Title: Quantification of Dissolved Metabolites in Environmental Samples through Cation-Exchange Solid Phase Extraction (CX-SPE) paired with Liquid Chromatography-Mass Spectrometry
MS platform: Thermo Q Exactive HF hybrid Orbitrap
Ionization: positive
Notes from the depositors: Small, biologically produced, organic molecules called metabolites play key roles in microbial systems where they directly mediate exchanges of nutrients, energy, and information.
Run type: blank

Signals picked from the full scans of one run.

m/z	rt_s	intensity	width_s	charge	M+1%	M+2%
231.040	522	2.9e4	11	-	-	-
407.051	522	2.0e4	28	-	-	-
140.071	522	1.8e4	15	-	-	-
563.079	522	1.6e4	9	-	-	-
170.093	522	1.5e4	8	-	-	-
429.198	523	3.0e4	17	-	-	-
136.971	523	2.9e4	25	-	-	-
492.238	523	2.2e4	17	-	-	-
469.705	523	2.0e4	22	-	-	-
171.076	523	1.9e4	5	-	-	-
218.211	523	1.6e4	8	-	-	-
105.045	524	8.5e4	11	-	-	-
579.688	524	3.7e4	50	2	40	-
61.068	524	2.7e4	87	-	-	-
152.057	525	5.2e4	10	-	-	-
369.102	525	2.1e4	16	-	-	-
222.113	525	2.0e4	26	-	-	-
185.129	525	1.7e4	10	-	-	-
195.113	526	2.1e4	28	-	-	-
139.073	526	2.0e4	9	-	-	-
403.234	526	1.6e4	14	-	-	-
235.913	526	1.6e4	6	-	-	-
155.054	527	2.4e4	11	-	-	-
187.144	527	2.2e4	63	-	-	-
532.721	527	2.0e4	6	-	-	-
149.060	527	1.6e4	4	-	-	-
86.097	527	1.5e4	7	-	-	-
98.097	527	1.5e4	6	-	-	-
304.176	528	1.5e4	5	-	-	-
412.390	529	6.1e4	9	-	-	-
352.047	529	2.6e4	91	-	-	-
170.100	529	1.6e4	14	-	-	-
474.145	530	8.2e4	71	-	-	-
113.060	530	2.9e4	413	-	-	-
275.104	530	2.7e4	44	-	-	-
313.144	530	2.4e4	58	-	-	-
434.039	530	1.7e4	20	-	-	-
430.021	530	1.6e4	10	-	-	-
105.074	531	5.0e4	104	-	-	-
278.903	531	2.5e4	49	-	-	-
141.114	532	1.1e5	5	-	-	-
198.124	532	1.1e5	15	-	-	-
204.125	532	1.1e5	3	-	-	-
189.114	532	1.1e5	4	-	-	-
134.071	532	1.0e5	4	-	-	-
195.088	532	1.0e5	6	-	-	-
100.051	532	1.0e5	4	-	-	-
153.077	532	1.0e5	5	-	-	-
143.082	532	9.9e4	7	-	-	-
216.125	532	9.8e4	5	-	-	-
226.123	532	9.8e4	7	-	-	-
108.056	532	9.5e4	7	-	-	-
176.093	532	9.2e4	4	-	-	-
157.097	532	9.1e4	9	-	-	-
162.103	532	9.0e4	4	-	-	-
153.102	532	8.9e4	5	-	-	-
96.056	532	8.8e4	6	-	-	-
155.118	532	8.6e4	6	-	-	-
105.045	532	8.6e4	4	-	-	-
229.119	532	8.1e4	7	-	-	-
151.087	532	7.9e4	5	-	-	-
139.123	532	7.9e4	5	-	-	-
123.056	532	7.8e4	7	-	-	-
169.097	532	7.6e4	7	-	-	-
246.135	532	7.5e4	6	-	-	-
144.077	532	7.1e4	7	-	-	-
107.061	532	6.7e4	9	-	-	-
160.108	532	6.7e4	6	-	-	-
273.147	532	6.5e4	7	-	-	-
239.150	532	5.9e4	7	-	-	-
236.150	532	5.7e4	17	-	-	-
159.113	532	5.6e4	3	-	-	-
120.056	532	5.1e4	6	-	-	-
243.135	532	5.1e4	4	-	-	-
137.108	532	5.0e4	6	-	-	-
100.040	532	4.9e4	7	-	-	-
245.114	532	4.8e4	9	-	-	-
215.103	532	4.5e4	19	-	-	-
157.134	532	4.2e4	7	-	-	-
227.139	532	4.1e4	7	-	-	-
379.172	532	3.6e4	47	-	-	-
217.108	532	3.4e4	5	-	-	-
260.150	532	3.3e4	6	-	-	-
244.119	532	3.1e4	6	-	-	-
106.053	533	5.5e4	7	-	-	-
168.077	533	5.1e4	6	-	-	-
141.066	533	4.5e4	10	-	-	-
284.161	533	3.9e4	14	-	-	-
314.018	533	3.1e4	35	-	-	-
226.108	533	2.9e4	53	-	-	-
153.066	533	2.3e4	26	-	-	-
104.107	533	2.0e4	7	-	-	-
411.261	533	2.1e4	8	-	-	-
184.170	533	2.0e4	37	-	-	-
170.118	533	1.9e4	49	-	-	-
211.868	533	1.5e4	21	-	-	-
136.022	534	6.6e4	26	-	-	-
84.045	534	2.7e4	87	-	-	-
179.118	534	2.1e4	57	-	-	-
113.046	534	2.0e4	43	-	-	-
